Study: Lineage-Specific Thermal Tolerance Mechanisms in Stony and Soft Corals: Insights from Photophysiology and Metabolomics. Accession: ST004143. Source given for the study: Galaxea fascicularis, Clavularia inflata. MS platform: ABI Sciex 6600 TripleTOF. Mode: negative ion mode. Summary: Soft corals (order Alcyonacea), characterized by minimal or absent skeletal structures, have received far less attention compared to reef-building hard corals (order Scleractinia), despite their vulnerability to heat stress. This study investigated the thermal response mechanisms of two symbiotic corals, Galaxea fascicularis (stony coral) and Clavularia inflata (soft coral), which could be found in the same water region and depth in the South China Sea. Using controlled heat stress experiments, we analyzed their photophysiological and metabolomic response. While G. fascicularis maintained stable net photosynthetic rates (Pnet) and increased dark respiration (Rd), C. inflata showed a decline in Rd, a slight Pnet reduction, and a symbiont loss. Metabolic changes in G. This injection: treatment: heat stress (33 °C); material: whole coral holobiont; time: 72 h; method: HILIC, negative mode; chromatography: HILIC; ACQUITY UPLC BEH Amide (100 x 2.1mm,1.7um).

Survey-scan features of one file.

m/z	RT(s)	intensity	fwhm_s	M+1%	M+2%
352.996	22	4.3e3	3	-	-
583.164	23	2.5e4	4	-	-
748.240	23	2.3e4	3	-	-
272.088	23	1.8e4	3	-	-
414.099	23	1.5e4	3	-	-
639.192	23	1.4e4	3	-	-
435.042	23	1.3e4	3	-	-
437.039	23	1.2e4	3	-	-
780.269	23	1.2e4	3	-	-
759.236	23	9.1e3	3	-	-
552.178	23	8.0e3	4	-	-
458.112	23	6.6e3	6	-	-
585.176	23	6.1e3	4	-	-
1018.550	23	4.6e4	3	78	48
200.056	23	4.5e4	3	-	-
416.089	23	4.4e4	3	-	-
518.173	23	4.2e4	3	-	-
741.215	23	4.1e4	3	44	-
647.413	23	3.5e4	3	-	-
438.148	23	2.8e4	3	-	-
406.124	23	2.7e4	3	-	-
383.091	23	2.7e4	3	-	-
483.149	23	2.4e4	3	-	-
234.330	23	2.4e4	3	-	-
360.116	23	2.3e4	3	-	-
389.096	23	2.3e4	3	-	-
163.050	23	2.2e4	3	-	-
358.102	23	2.2e4	3	-	-
679.087	23	2.1e4	3	-	-
531.173	23	2.0e4	3	-	-
379.110	23	1.9e4	3	-	-
671.219	23	1.9e4	4	-	-
305.113	23	1.8e4	3	-	-
286.082	23	1.7e4	3	-	-
537.167	23	1.7e4	3	-	-
539.133	23	1.7e4	3	-	-
600.173	23	1.7e4	3	-	-
299.065	23	1.6e4	2	-	-
430.095	23	1.6e4	3	-	-
655.221	23	1.6e4	3	-	-
